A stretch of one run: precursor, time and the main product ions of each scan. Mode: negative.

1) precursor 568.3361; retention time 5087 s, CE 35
505.3433; 50 / 506.3989; 279 / 507.4081; 260 / 508.3635; 999 / 524.2203; 43 / 539.8434; 88

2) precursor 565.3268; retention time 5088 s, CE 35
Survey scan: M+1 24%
505.3625; 999

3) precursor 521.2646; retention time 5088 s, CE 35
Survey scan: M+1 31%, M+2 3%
152.9093; 59 / 433.2897; 999

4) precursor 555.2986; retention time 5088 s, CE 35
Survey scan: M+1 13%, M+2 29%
505.4561; 999

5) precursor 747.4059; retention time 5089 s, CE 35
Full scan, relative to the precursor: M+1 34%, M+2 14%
275.2544; 249 / 391.2758; 195 / 417.4277; 849 / 432.8638; 320 / 448.1368; 320 / 487.0636; 166 / 491.5175; 570 / 505.0639; 249 / 658.8246; 999 / 672.9686; 275 / 693.8335; 130 / 696.1682; 436 / 701.5781; 624 / 703.3701; 840 / 711.6767; 669 / 715.4393; 134 / 717.2440; 134 / 729.1000; 347

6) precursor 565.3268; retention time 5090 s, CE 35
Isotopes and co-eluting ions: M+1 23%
505.3923; 999

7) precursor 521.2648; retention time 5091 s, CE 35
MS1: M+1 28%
152.9559; 88 / 433.3172; 999

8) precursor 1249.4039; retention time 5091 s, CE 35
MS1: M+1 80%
607.2567; 265 / 623.4414; 319 / 755.3007; 138 / 767.3951; 144 / 781.2820; 142 / 787.3419; 182 / 817.2855; 300 / 840.3201; 141 / 918.7834; 105 / 919.4171; 254 / 935.2678; 180 / 936.4823; 147 / 937.7113; 143 / 945.6550; 169 / 973.3914; 454 / 1092.6208; 120 / 1110.5767; 270 / 1111.4779; 999

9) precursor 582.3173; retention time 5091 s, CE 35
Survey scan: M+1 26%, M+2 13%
457.5326; 137 / 479.5604; 42 / 505.2740; 999 / 511.0045; 66 / 515.0203; 65 / 529.3281; 116 / 531.5717; 65 / 538.7791; 154 / 540.6365; 142 / 546.1747; 52 / 551.4211; 49

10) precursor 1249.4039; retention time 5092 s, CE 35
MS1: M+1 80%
487.0397; 44 / 623.3539; 108 / 660.9976; 42 / 728.3784; 49 / 781.0768; 308 / 919.2422; 254 / 920.4464; 48 / 937.4426; 62 / 938.6451; 55 / 974.4032; 87 / 1111.3171; 999 / 1112.4937; 178

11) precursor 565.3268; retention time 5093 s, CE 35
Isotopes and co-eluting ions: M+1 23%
505.3681; 999

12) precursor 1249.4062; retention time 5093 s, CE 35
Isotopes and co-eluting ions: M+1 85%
401.2696; 91 / 593.9888; 177 / 607.2872; 160 / 623.4540; 144 / 647.5234; 165 / 727.3601; 223 / 781.3879; 142 / 787.6471; 98 / 799.0452; 138 / 919.0240; 514 / 936.3196; 505 / 937.4048; 212 / 973.3362; 133 / 981.3416; 262 / 1108.9192; 143 / 1111.3250; 999 / 1129.2079; 296 / 1231.3751; 109

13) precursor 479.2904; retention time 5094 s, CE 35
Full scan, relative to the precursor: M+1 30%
281.2670; 999

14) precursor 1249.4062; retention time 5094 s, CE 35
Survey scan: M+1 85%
623.3408; 130 / 661.1056; 61 / 781.3126; 243 / 817.3755; 47 / 919.2440; 113 / 937.4564; 62 / 1111.3728; 999 / 1112.3395; 113

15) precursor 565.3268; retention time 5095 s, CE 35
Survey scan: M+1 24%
505.3676; 999 / 506.3860; 913

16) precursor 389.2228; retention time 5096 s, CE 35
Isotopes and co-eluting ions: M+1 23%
343.2733; 220 / 371.3224; 999 / 372.4304; 162 / 373.3358; 91

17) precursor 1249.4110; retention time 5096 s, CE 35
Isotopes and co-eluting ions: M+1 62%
623.3022; 184 / 727.9404; 136 / 755.3264; 80 / 773.3628; 201 / 781.2526; 165 / 816.4141; 79 / 918.8707; 169 / 919.5399; 200 / 936.2689; 187 / 937.1080; 154 / 973.2755; 68 / 1110.4138; 132 / 1111.4856; 999 / 1128.3374; 130 / 1129.0455; 143 / 1129.6550; 75 / 1179.9003; 59 / 1188.2771; 61

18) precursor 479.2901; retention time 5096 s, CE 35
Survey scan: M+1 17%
281.3203; 999

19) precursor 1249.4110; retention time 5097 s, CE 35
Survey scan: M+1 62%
623.3336; 82 / 661.2740; 65 / 781.2258; 366 / 919.1388; 67 / 937.3599; 42 / 1111.3811; 999 / 1112.5515; 44

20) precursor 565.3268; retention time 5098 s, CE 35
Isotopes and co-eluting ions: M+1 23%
505.3932; 999 / 506.3718; 583

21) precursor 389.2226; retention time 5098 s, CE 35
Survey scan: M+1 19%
343.2928; 201 / 371.3067; 999 / 372.3759; 123 / 373.3948; 130

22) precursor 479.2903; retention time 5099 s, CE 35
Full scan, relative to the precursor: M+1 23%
281.2819; 999

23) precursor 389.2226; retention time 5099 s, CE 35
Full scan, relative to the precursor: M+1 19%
344.2195; 215 / 371.3326; 439 / 372.3668; 999 / 373.3135; 387

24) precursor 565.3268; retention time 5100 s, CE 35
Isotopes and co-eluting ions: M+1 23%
505.4045; 539 / 506.3884; 999

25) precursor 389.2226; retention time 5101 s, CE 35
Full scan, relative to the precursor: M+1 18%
159.0654; 47 / 343.2276; 430 / 345.3096; 63 / 371.3394; 999 / 372.3990; 189 / 373.2639; 142

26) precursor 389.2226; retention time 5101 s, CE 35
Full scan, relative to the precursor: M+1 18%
158.8676; 128 / 305.2170; 56 / 343.7812; 62 / 354.2946; 88 / 371.3186; 833 / 372.3310; 999 / 373.4380; 315

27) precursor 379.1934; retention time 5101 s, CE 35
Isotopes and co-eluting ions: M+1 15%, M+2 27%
198.8821; 100 / 215.1330; 108 / 217.0139; 272 / 254.1382; 175 / 275.3162; 84 / 281.2699; 87 / 289.3365; 147 / 293.1594; 599 / 332.9897; 245 / 335.2146; 256 / 341.0606; 999 / 343.2331; 94 / 347.2385; 237 / 357.0284; 147 / 359.3671; 170 / 360.2393; 103 / 361.4130; 349 / 364.2065; 163

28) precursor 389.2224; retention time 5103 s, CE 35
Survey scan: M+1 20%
344.3448; 150 / 371.2989; 508 / 372.3413; 999 / 373.3598; 138 / 374.3027; 156

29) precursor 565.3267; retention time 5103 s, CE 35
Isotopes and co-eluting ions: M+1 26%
505.3762; 132 / 506.4753; 340 / 507.4765; 999

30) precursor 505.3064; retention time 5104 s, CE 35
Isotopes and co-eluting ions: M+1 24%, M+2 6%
279.3143; 999

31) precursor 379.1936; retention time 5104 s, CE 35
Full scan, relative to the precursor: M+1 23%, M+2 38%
155.1081; 53 / 184.9769; 114 / 195.2205; 134 / 217.0305; 93 / 233.2193; 54 / 247.2298; 95 / 311.3463; 88 / 322.0476; 65 / 334.1083; 196 / 335.2354; 573 / 341.2392; 755 / 344.0422; 92 / 347.3370; 137 / 359.1903; 88 / 360.3570; 171 / 361.2202; 999

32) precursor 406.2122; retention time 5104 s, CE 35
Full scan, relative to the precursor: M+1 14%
153.0331; 51 / 266.0941; 268 / 315.3352; 124 / 316.3433; 127 / 317.1808; 41 / 341.1502; 144 / 360.2861; 411 / 362.2628; 101 / 375.9142; 196 / 387.3832; 999 / 388.3939; 773 / 389.2476; 190

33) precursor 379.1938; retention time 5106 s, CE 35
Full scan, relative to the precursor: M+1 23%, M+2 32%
164.1023; 110 / 169.1801; 88 / 223.1635; 93 / 239.1042; 80 / 241.2976; 92 / 286.2512; 119 / 289.1154; 123 / 291.1316; 156 / 301.2109; 84 / 311.3598; 88 / 333.0836; 372 / 335.7114; 220 / 341.1899; 999 / 349.2376; 223 / 351.3639; 365 / 360.3946; 544 / 361.3819; 517 / 362.4071; 116

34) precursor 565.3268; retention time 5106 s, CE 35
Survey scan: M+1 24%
505.3871; 115 / 506.4761; 331 / 507.3768; 999

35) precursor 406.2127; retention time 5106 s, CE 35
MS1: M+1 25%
156.0404; 110 / 234.1835; 114 / 264.1970; 53 / 292.3007; 57 / 310.9599; 318 / 316.2526; 165 / 318.1260; 107 / 323.2256; 58 / 333.1992; 56 / 334.3136; 50 / 360.4438; 149 / 361.9130; 54 / 362.7412; 112 / 370.1542; 54 / 371.2214; 121 / 387.4388; 912 / 388.4106; 999 / 389.4756; 242

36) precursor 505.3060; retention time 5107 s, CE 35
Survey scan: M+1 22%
279.2469; 999

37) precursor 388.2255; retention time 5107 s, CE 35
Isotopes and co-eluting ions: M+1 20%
370.3650; 50 / 371.3726; 999 / 372.3817; 86

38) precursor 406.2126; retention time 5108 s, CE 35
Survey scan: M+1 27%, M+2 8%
234.2009; 100 / 260.8741; 71 / 300.0531; 159 / 311.2417; 161 / 317.1723; 174 / 328.1078; 85 / 332.2051; 53 / 341.6662; 109 / 342.3345; 68 / 343.9223; 107 / 354.3866; 55 / 356.0470; 101 / 360.2186; 371 / 362.2507; 227 / 362.8899; 76 / 365.4304; 50 / 373.4445; 152 / 387.4368; 999

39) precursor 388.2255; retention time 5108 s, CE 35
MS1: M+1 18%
371.3688; 999 / 372.2997; 91 / 373.3648; 102

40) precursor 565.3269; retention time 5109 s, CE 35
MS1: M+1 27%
505.4340; 182 / 506.5886; 504 / 507.5020; 999

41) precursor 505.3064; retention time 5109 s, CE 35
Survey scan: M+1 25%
279.3220; 999

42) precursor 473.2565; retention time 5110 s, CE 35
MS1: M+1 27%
205.1423; 100 / 230.9070; 160 / 256.1881; 54 / 268.0464; 61 / 343.0290; 195 / 349.0467; 54 / 385.4484; 47 / 410.3384; 72 / 415.3575; 56 / 427.2245; 119 / 428.0781; 95 / 429.1438; 999 / 437.3401; 45 / 454.8340; 272 / 455.7334; 194 / 456.8387; 97 / 457.4965; 144 / 458.9055; 129

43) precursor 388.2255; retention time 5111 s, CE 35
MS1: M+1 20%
369.7732; 72 / 370.7243; 94 / 371.4527; 999 / 372.4166; 200 / 373.3997; 144

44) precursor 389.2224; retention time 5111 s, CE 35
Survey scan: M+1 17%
201.2552; 53 / 293.2115; 117 / 299.0636; 41 / 301.2819; 234 / 327.3340; 120 / 337.0561; 41 / 345.3145; 819 / 347.2523; 306 / 349.3387; 41 / 359.3722; 126 / 372.2965; 390 / 373.4286; 999 / 375.3192; 154 / 376.1144; 44 / 387.2050; 49

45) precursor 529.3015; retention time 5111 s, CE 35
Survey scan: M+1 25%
249.1055; 131 / 267.1833; 196 / 279.2901; 999 / 439.2941; 46 / 485.2318; 46 / 511.3972; 147

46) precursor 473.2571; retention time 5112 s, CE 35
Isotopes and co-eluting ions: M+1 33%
216.8569; 48 / 220.2126; 41 / 268.3182; 47 / 269.1325; 53 / 305.3630; 132 / 315.2240; 57 / 317.3132; 49 / 343.1035; 162 / 347.2087; 45 / 368.3220; 55 / 415.1635; 175 / 429.0003; 999 / 437.3288; 60 / 445.3412; 46 / 454.7356; 41 / 455.3937; 143 / 457.2273; 102 / 458.3145; 171

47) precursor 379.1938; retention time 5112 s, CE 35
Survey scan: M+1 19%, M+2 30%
170.0385; 92 / 181.0000; 498 / 206.9926; 206 / 217.1801; 137 / 230.9632; 359 / 237.0602; 144 / 249.0128; 312 / 261.3151; 288 / 280.9055; 263 / 291.3036; 159 / 296.0062; 89 / 313.3417; 349 / 335.4046; 344 / 337.1850; 268 / 349.4003; 125 / 355.2772; 85 / 361.2284; 81 / 363.3719; 999

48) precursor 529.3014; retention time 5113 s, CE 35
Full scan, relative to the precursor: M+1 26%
249.1096; 211 / 267.1390; 268 / 279.2404; 999 / 485.1799; 48 / 494.3004; 40 / 511.3682; 246

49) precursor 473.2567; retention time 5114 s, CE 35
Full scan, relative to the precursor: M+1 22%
205.0447; 49 / 231.1170; 59 / 245.3083; 64 / 269.0939; 58 / 343.1260; 254 / 351.2883; 41 / 385.4458; 56 / 415.4784; 64 / 427.3253; 45 / 429.0132; 999 / 429.7332; 88 / 455.2676; 97 / 457.3257; 87 / 458.3969; 60 / 459.4618; 55

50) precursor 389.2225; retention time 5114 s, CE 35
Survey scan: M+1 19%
158.9997; 47 / 199.0443; 64 / 259.1664; 45 / 275.1455; 127 / 288.9625; 66 / 293.2634; 104 / 307.0924; 53 / 319.2287; 61 / 332.2474; 82 / 345.2075; 900 / 347.2506; 452 / 348.1935; 106 / 359.1662; 46 / 361.9870; 45 / 363.3032; 102 / 372.7164; 294 / 373.4324; 999 / 374.8044; 331

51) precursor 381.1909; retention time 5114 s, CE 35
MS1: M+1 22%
118.9980; 418 / 208.9631; 201 / 217.1284; 612 / 231.2444; 216 / 253.2459; 208 / 263.1526; 509 / 297.2920; 404 / 307.0355; 386 / 309.2671; 486 / 313.0594; 744 / 321.2860; 620 / 323.3147; 248 / 334.0604; 594 / 337.2123; 934 / 353.4007; 309 / 361.0863; 562 / 363.2973; 999 / 365.2648; 735

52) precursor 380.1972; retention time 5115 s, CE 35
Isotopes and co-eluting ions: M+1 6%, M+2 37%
164.1985; 249 / 169.0732; 606 / 206.1545; 179 / 208.0095; 710 / 231.0016; 594 / 285.1530; 999 / 296.2242; 287 / 302.0457; 328 / 312.3203; 196 / 313.1365; 434 / 321.3325; 268 / 331.1161; 223 / 342.1379; 472 / 344.1832; 466 / 347.1623; 311 / 349.0073; 295 / 361.4019; 354 / 362.2926; 645

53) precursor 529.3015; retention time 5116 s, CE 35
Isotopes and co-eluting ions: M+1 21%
175.0652; 45 / 249.1231; 285 / 267.1457; 283 / 279.3177; 999 / 469.5738; 41 / 482.9155; 58 / 511.2987; 187

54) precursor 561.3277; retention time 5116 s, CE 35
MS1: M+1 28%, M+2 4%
253.1620; 148 / 279.2146; 969 / 515.2120; 999 / 517.3630; 42

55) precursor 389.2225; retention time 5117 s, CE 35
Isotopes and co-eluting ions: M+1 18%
243.3041; 77 / 263.0125; 74 / 291.2451; 105 / 299.3123; 161 / 316.9927; 83 / 319.3566; 158 / 327.3651; 132 / 332.9127; 75 / 337.4013; 96 / 345.1707; 626 / 347.2829; 569 / 348.4127; 179 / 357.1071; 213 / 359.0074; 87 / 372.2678; 453 / 373.2670; 999 / 374.4179; 239 / 376.0951; 176

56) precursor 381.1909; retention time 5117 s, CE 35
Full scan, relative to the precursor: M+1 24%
118.8799; 174 / 169.0658; 109 / 195.9818; 106 / 231.1520; 138 / 249.3073; 146 / 275.2140; 117 / 293.1854; 123 / 311.0012; 123 / 318.9214; 169 / 321.2918; 247 / 323.2353; 107 / 335.2127; 206 / 337.3046; 336 / 338.3009; 313 / 353.1866; 219 / 361.0985; 170 / 361.8932; 172 / 363.2522; 999

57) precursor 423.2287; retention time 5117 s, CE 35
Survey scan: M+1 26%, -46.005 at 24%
359.4011; 69 / 377.2336; 999 / 405.2226; 48

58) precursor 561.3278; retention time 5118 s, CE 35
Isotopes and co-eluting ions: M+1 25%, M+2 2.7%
253.1268; 69 / 279.2919; 836 / 515.2264; 999

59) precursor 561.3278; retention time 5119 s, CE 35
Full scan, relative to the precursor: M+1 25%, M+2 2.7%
253.2365; 79 / 269.1736; 599 / 279.2921; 567 / 431.1132; 143 / 515.7170; 579 / 516.3488; 999 / 544.1171; 88

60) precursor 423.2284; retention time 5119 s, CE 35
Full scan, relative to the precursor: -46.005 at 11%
359.4249; 59 / 377.3410; 999

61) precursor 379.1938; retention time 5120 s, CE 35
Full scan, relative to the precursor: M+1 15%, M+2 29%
119.0179; 345 / 168.9642; 219 / 180.9410; 289 / 184.8631; 300 / 207.2347; 267 / 211.0575; 149 / 264.2365; 303 / 282.0486; 211 / 296.7555; 447 / 298.3486; 63 / 308.3239; 178 / 311.9714; 203 / 336.3564; 412 / 342.2536; 162 / 344.0555; 235 / 346.4280; 141 / 361.8417; 999 / 363.1714; 361

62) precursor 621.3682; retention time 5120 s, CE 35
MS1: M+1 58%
313.2802; 139 / 365.3378; 102 / 390.9543; 85 / 402.1916; 102 / 427.2656; 72 / 449.1361; 82 / 467.5187; 145 / 483.4645; 164 / 525.1205; 120 / 528.0060; 122 / 532.3825; 156 / 537.1169; 90 / 553.0989; 107 / 553.8047; 123 / 575.3220; 999 / 593.1345; 91 / 602.1879; 212 / 603.5349; 563

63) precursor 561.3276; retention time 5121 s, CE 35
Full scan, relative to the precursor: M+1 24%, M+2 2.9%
253.2075; 74 / 279.2925; 809 / 514.6199; 108 / 515.2446; 999

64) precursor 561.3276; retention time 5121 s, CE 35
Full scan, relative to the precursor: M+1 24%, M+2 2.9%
253.0903; 73 / 269.1786; 203 / 279.2783; 425 / 515.4272; 293 / 516.2935; 999

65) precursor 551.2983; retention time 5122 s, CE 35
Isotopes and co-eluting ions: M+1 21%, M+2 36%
279.0473; 195 / 309.1896; 351 / 343.3881; 262 / 372.4047; 440 / 379.4418; 188 / 411.7289; 517 / 432.0724; 239 / 435.0709; 435 / 454.4629; 210 / 455.3724; 211 / 478.5137; 451 / 479.3259; 231 / 505.3801; 341 / 507.3348; 366 / 515.2904; 779 / 523.4305; 248 / 533.3980; 999 / 535.2591; 707

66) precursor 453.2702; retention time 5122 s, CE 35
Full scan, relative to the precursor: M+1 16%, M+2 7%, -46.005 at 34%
255.3167; 232 / 407.3973; 999 / 435.0575; 40

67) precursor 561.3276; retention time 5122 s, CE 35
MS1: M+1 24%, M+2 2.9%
253.1633; 40 / 255.2166; 59 / 269.0587; 999 / 270.2363; 54 / 279.2556; 188 / 280.2509; 225 / 310.9961; 50 / 413.2055; 50 / 431.2108; 330 / 516.4540; 138 / 517.2009; 604

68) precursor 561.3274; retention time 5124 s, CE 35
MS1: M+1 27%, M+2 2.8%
253.1880; 77 / 269.0847; 64 / 279.3068; 501 / 280.3043; 581 / 515.3239; 519 / 516.3188; 999

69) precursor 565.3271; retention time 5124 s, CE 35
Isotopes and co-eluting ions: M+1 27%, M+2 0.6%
505.3251; 999

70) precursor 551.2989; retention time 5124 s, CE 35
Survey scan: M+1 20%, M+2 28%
253.3173; 849 / 279.2849; 327 / 299.0947; 309 / 387.2787; 431 / 417.7368; 290 / 435.3933; 589 / 455.6901; 274 / 474.7161; 456 / 479.2871; 999 / 495.1212; 970 / 505.0392; 376 / 505.6563; 383 / 507.0579; 370 / 508.3024; 500 / 511.0157; 621 / 515.2538; 552 / 519.8431; 976 / 532.9374; 308

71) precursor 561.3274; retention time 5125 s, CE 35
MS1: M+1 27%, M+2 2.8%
253.1238; 40 / 255.1541; 51 / 269.1544; 991 / 279.2734; 424 / 280.2635; 360 / 431.2628; 199 / 443.2193; 56 / 516.3644; 198 / 517.2909; 999

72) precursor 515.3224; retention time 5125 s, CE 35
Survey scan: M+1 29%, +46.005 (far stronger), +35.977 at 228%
279.3415; 999 / 376.8826; 44 / 435.1650; 55 / 443.2940; 41 / 469.2482; 118 / 471.5023; 195 / 487.3917; 57

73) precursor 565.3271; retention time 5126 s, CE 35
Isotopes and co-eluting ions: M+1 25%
505.3727; 999

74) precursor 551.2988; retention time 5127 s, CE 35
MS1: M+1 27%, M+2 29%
207.1072; 302 / 279.3126; 494 / 284.9672; 343 / 299.0174; 512 / 309.2478; 386 / 361.2673; 401 / 436.9135; 792 / 479.3121; 999 / 480.1915; 181 / 492.0915; 330 / 507.6725; 588 / 516.5689; 363 / 519.4982; 498 / 533.1349; 576

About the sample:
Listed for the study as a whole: Petroselinum crispum, blank sample
Acquired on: LTQ-FT (Thermo Fisher Scientific)
This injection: cultivar: Paramount; organism: Petroselinum crispum; treatment: cultivation shelf grown, 15N labeled; tissue: root
Title: LC-MS analysis of parsley
